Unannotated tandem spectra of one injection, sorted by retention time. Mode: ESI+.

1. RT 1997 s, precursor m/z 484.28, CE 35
mass  INTENSITY
392.97  9
392.17  4
322.96  4
304.78  10
303.63  2
284.23  2
282.21  3
248.96  100
231.14  17
145.01  3

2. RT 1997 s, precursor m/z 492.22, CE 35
mass  INTENSITY
439.12  14
421.15  12
335.08  4
317.29  8
275.19  4
251.17  6
226.05  2
223.25  4
209.15  100
194.01  3
181.18  4
179.12  4
167.19  4
165.02  3

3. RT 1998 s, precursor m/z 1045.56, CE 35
mass  INTENSITY
1001.95  11
990.23  16
986.26  15
972.83  7
955.75  54
951.32  42
942.05  14
922.66  100
899.15  61
883.87  84
881.32  46
866.35  66
847.72  22
823.45  65
819.63  20
762.75  65
739.51  61
736.54  31
732.19  18
718.54  42
671.73  41
659.61  11
654.28  54
623.40  54
575.46  9
497.34  22
423.08  50

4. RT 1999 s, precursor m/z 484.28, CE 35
mass  INTENSITY
392.72  12
359.02  3
322.78  4
304.76  10
304.07  3
248.92  100
231.05  18
145.00  3

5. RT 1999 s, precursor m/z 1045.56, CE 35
mass  INTENSITY
1029.78  28
1003.43  45
933.15  35
885.55  85
878.65  100
871.05  16
861.57  51
844.65  55
766.97  25
735.29  15
671.42  40
603.22  58
535.51  97
467.56  14
461.17  48
431.77  36
395.35  29
371.51  97

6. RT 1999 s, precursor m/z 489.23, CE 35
mass  INTENSITY
431.27  100
401.31  15
357.23  24
287.06  80

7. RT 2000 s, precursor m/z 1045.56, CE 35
mass  INTENSITY
1045.95  37
1028.32  78
1010.78  25
1003.42  40
1001.37  32
1000.62  19
999.70  75
983.31  49
981.66  61
973.91  67
973.17  18
955.94  35
935.91  48
905.43  37
903.02  21
883.31  31
875.53  22
869.51  28
822.38  24
807.74  65
780.02  22
776.23  39
738.36  34
737.40  21
685.39  100
669.13  19
659.26  39
582.52  13
581.27  10
529.35  62
423.37  9
379.20  37
371.15  26

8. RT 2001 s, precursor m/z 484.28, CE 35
mass  INTENSITY
392.81  10
392.12  2
359.05  3
322.51  3
304.86  9
303.93  3
248.94  100
231.05  16
145.09  4

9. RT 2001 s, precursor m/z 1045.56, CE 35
mass  INTENSITY
1030.23  43
1029.04  54
1003.39  67
1001.60  84
991.42  100
965.45  13
947.95  46
941.27  11
936.34  34
880.40  37
876.47  7
872.42  49
822.63  17
815.64  22
603.57  30
593.50  46
586.19  9
581.43  28
479.27  9
360.01  21

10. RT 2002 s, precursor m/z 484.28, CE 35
mass  INTENSITY
475.92  3
467.34  6
466.27  5
441.09  5
439.39  4
427.73  3
422.32  2
415.49  3
399.30  3
393.75  16
392.87  9
360.07  3
359.05  5
341.80  4
323.95  5
322.44  4
318.69  3
306.18  2
305.38  14
304.45  13
284.29  3
253.30  2
250.08  65
249.09  100
248.42  9
232.14  12
231.15  17
219.37  5
145.08  3

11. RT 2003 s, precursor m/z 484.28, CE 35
mass  INTENSITY
392.76  9
358.99  3
322.93  4
304.90  10
248.99  100
231.05  15
144.93  4

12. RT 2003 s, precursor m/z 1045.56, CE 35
mass  INTENSITY
1032.17  20
1018.93  22
1003.51  29
1001.97  34
1000.42  79
995.25  26
991.64  27
983.39  45
975.59  32
957.33  24
941.29  18
909.25  42
899.05  100
898.21  23
882.67  33
866.37  17
854.32  24
842.98  13
840.84  37
832.81  22
823.75  23
819.01  36
764.08  36
745.25  21
718.79  54
639.50  13
617.34  39
581.50  89
569.70  51
525.48  79
503.06  15
441.75  19
424.57  47
423.23  56
409.45  16
406.50  18

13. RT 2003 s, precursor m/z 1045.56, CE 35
mass  INTENSITY
1040.11  21
1029.56  27
1011.67  14
1001.32  63
989.52  20
984.63  100
971.03  24
961.87  24
891.97  37
888.04  41
885.76  33
841.05  27
786.28  18
781.20  47
778.92  14
667.51  6
633.77  8
627.51  29
619.88  98
611.57  6
443.27  15
360.34  19

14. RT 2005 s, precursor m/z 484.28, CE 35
mass  INTENSITY
392.73  10
359.11  2
322.93  4
304.75  11
249.00  100
231.08  15
145.02  3

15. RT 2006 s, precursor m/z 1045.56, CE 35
mass  INTENSITY
1030.68  36
1003.09  18
945.44  12
932.66  13
884.61  100
879.36  45
865.08  18
851.30  14
806.65  23
785.51  75
611.31  48
603.91  14
597.63  29
465.42  17
428.25  36
337.38  41

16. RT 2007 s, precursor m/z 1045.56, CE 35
mass  INTENSITY
1026.50  2
1012.75  4
994.78  3
993.80  2
973.21  8
899.11  100
883.17  4
866.95  3
778.94  6
762.83  9
744.83  3
737.20  5
736.22  3
718.79  17
718.07  7
707.42  5
706.68  2
687.05  2
669.23  19
650.58  2
599.05  28
587.27  5
581.46  49
580.79  7
511.56  14
510.90  2
441.34  3
423.38  37
405.30  11
309.41  2

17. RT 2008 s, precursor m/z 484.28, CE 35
mass  INTENSITY
392.65  11
359.15  3
322.73  5
304.84  8
304.21  3
248.97  100
231.08  18
145.02  3

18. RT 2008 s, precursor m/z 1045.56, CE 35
mass  INTENSITY
1029.74  51
1002.91  46
975.71  14
957.51  40
914.94  50
885.41  13
884.67  11
833.54  35
817.49  34
785.12  13
727.61  35
715.35  15
613.42  100
577.71  31

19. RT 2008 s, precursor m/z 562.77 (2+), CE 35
mass  INTENSITY
783.28  4
761.51  8
553.57  19
551.40  5
545.32  5
544.29  13
542.36  100
541.20  5
519.56  5
518.38  6
516.42  7
509.91  5
508.14  5
504.15  10
501.05  6
499.34  12
482.65  15
481.16  5
474.45  4
439.33  13
422.55  10
421.36  44
414.74  4
409.26  5
399.99  3
357.24  4
339.33  4
282.42  3
255.26  4
243.23  4
225.15  5
205.21  7
203.23  9
195.14  6
192.97  4
181.35  3

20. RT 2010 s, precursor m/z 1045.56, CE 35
mass  INTENSITY
1029.08  17
904.21  75
893.47  72
892.21  100
820.76  79
777.23  26
689.19  92
655.53  93
279.03  34

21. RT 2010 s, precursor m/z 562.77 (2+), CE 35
mass  INTENSITY
759.55  3
582.13  4
562.47  15
545.58  7
544.44  11
542.40  100
541.39  4
527.10  5
526.17  5
520.56  11
519.43  16
517.39  9
508.20  5
507.51  6
505.47  5
483.52  4
482.19  14
481.24  10
472.48  4
471.22  7
470.40  6
469.55  6
460.04  6
440.42  4
439.21  16
425.18  7
423.08  10
421.36  24
361.48  5
352.34  4
337.67  5
319.42  7
314.33  5
312.99  4
184.27  4
173.86  6

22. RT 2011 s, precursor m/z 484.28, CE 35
mass  INTENSITY
466.40  4
465.38  4
452.08  4
421.07  2
392.85  10
358.95  3
322.70  3
304.76  8
303.73  3
284.13  2
282.16  5
249.04  100
247.80  2
231.08  15
144.98  4

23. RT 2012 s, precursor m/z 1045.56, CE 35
mass  INTENSITY
1026.94  4
1013.09  2
1012.30  3
987.42  2
983.14  3
982.44  11
973.08  5
924.74  5
899.20  100
892.29  3
891.52  2
885.02  2
882.90  5
762.99  3
718.71  20
707.49  4
706.85  5
669.92  3
669.02  5
617.33  2
599.30  15
581.36  38
511.31  11
493.33  3
441.54  3
423.32  23

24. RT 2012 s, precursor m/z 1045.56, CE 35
mass  INTENSITY
901.45  34
851.65  50
739.84  100
583.64  20
519.99  70
409.36  16
368.27  40

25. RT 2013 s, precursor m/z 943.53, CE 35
mass  INTENSITY
925.47  77
909.72  16
907.41  25
899.60  6
897.34  93
879.33  36
869.38  34
840.44  20
827.53  16
813.50  14
796.88  100
788.39  37
781.25  52
767.17  24
763.23  31
727.37  12
712.44  15
708.59  14
707.38  27
695.27  8
676.66  57
638.35  11
634.07  36
616.84  70
604.98  13
599.24  81
598.51  25
584.52  13
581.40  15
480.96  27
458.18  15
453.31  47
441.64  42
423.73  62
337.13  15
273.26  18

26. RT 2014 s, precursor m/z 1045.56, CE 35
mass  INTENSITY
1026.58  10
1013.27  3
983.46  15
982.49  52
981.14  3
916.48  3
907.26  4
900.16  4
899.14  100
883.73  4
864.46  3
851.06  3
832.74  3
779.04  5
767.62  3
763.03  9
736.23  4
720.17  3
719.09  22
718.33  16
706.86  11
669.23  17
617.14  4
599.68  3
599.03  17
587.19  8
581.37  51
561.15  3
511.29  18
440.75  4
423.49  33
422.88  6
421.69  3
405.46  10
322.90  3
308.44  3

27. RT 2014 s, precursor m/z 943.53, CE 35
mass  INTENSITY
926.29  42
917.02  23
911.10  28
907.61  20
899.46  78
897.47  39
896.83  42
893.55  37
883.69  32
845.55  14
811.03  78
797.02  35
789.45  13
784.55  28
781.37  100
780.50  15
751.52  42
747.74  48
743.86  35
741.75  12
731.52  43
701.53  33
669.00  30
663.43  11
634.82  59
617.03  42
599.24  41
579.30  37
516.25  26
485.16  34
441.37  67
433.48  10
383.27  14
356.93  20
321.56  26
284.36  65

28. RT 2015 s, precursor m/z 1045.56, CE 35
mass  INTENSITY
1015.17  9
999.58  61
987.79  11
984.45  100
983.49  23
961.24  48
942.55  41
918.05  31
893.59  54
862.52  22
855.13  47
645.40  56
631.04  32
571.28  24

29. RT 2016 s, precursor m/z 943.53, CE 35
mass  INTENSITY
925.20  40
897.52  8
871.14  10
867.06  23
820.01  34
809.96  13
804.44  11
797.04  100
793.62  6
784.39  23
771.68  5
769.50  16
725.28  12
719.29  13
715.69  19
695.46  6
669.41  19
617.32  4
599.37  14
598.67  19
583.37  9
568.84  32
441.11  22
423.30  3
353.66  14
349.37  18
300.95  4

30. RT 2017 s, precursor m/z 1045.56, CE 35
mass  INTENSITY
1027.24  2
1018.16  3
991.05  2
987.71  7
983.47  43
982.41  100
900.15  5
899.27  40
898.66  8
748.90  2
737.30  4
719.95  4
718.93  6
707.04  3
687.00  3
669.26  12
617.08  5
599.12  14
587.33  4
581.41  22
560.49  2
511.45  10
423.36  20
405.31  7

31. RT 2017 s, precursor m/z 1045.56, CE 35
mass  INTENSITY
1009.23  64
1005.58  26
1003.31  24
987.64  30
985.14  29
984.35  100
957.33  12
901.02  54
875.07  16
859.65  13
847.53  44
845.33  36
753.47  11
707.05  22
397.09  12

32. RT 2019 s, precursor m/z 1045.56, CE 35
mass  INTENSITY
1026.62  3
982.49  100
969.29  3

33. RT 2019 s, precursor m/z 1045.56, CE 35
mass  INTENSITY
1028.61  4
1017.89  4
1014.44  3
1005.07  4
990.15  4
988.61  9
983.51  100
982.30  20
899.16  6
891.48  4
875.93  3
851.54  3
798.32  3
721.54  2
720.07  2
618.93  4
570.47  2

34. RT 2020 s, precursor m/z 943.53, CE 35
mass  INTENSITY
927.41  22
919.55  30
913.80  11
910.03  9
900.54  5
899.35  5
894.86  5
872.25  7
863.13  10
829.44  7
799.14  20
797.23  5
783.20  6
769.34  15
768.39  8
756.95  5
690.65  4
684.49  5
681.38  52
667.32  100
660.23  5
655.28  15
647.90  7
635.05  5
619.37  4
583.32  19
552.26  5
498.76  5
435.16  4
426.44  7
424.65  5
369.48  5
365.61  6
323.75  6
323.01  10
313.16  6

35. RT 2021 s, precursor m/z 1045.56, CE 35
mass  INTENSITY
1026.51  4
987.57  8
982.57  100
981.83  49
957.73  4
885.70  2

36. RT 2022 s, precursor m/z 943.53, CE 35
mass  INTENSITY
928.09  50
927.40  29
912.62  36
900.84  10
899.50  47
895.20  12
879.39  36
871.85  19
841.37  18
799.24  32
798.61  34
793.46  14
782.74  36
773.87  15
769.34  52
737.42  27
729.75  15
708.34  26
688.82  11
681.57  100
680.95  18
667.59  89
641.39  10
627.52  10
619.08  14
617.35  11
600.49  16
583.41  15
559.65  22
552.18  21
471.45  20
442.02  26
440.49  31
424.52  18
347.23  14
271.30  12

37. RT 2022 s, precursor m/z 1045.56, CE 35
mass  INTENSITY
1028.52  6
1027.65  5
988.82  3
983.60  100
983.00  21
981.57  3

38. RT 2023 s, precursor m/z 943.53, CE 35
mass  INTENSITY
915.61  12
913.28  7
909.43  11
901.32  7
886.57  3
860.38  12
799.12  19
797.86  10
783.57  14
781.81  6
765.65  3
764.59  10
742.57  8
739.67  3
681.60  85
668.96  8
667.42  100
621.76  3
616.64  4
611.56  3
600.23  20
599.37  6
581.35  4
534.37  3
376.50  7
315.28  3
296.01  9

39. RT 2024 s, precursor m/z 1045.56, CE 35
mass  INTENSITY
987.63  9
982.36  100

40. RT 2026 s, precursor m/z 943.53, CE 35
mass  INTENSITY
911.69  9
901.39  26
899.54  18
886.64  20
871.33  6
868.21  11
848.32  7
847.14  9
799.24  38
783.60  17
769.42  3
766.01  6
735.38  6
682.50  28
681.40  100
668.56  4
667.64  29
637.55  4
618.59  5
615.66  7
611.13  11
601.37  12
600.76  8
588.26  4
538.54  5
505.34  7
455.47  16
403.31  6
394.15  6
335.01  4

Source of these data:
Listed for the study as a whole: Medicago truncatula, blank sample
Instrument: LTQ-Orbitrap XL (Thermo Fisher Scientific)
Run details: tissue: shoot; treatment: Unlabeled; organism: Medicago truncatula; cultivar: Jemalong A17
Project: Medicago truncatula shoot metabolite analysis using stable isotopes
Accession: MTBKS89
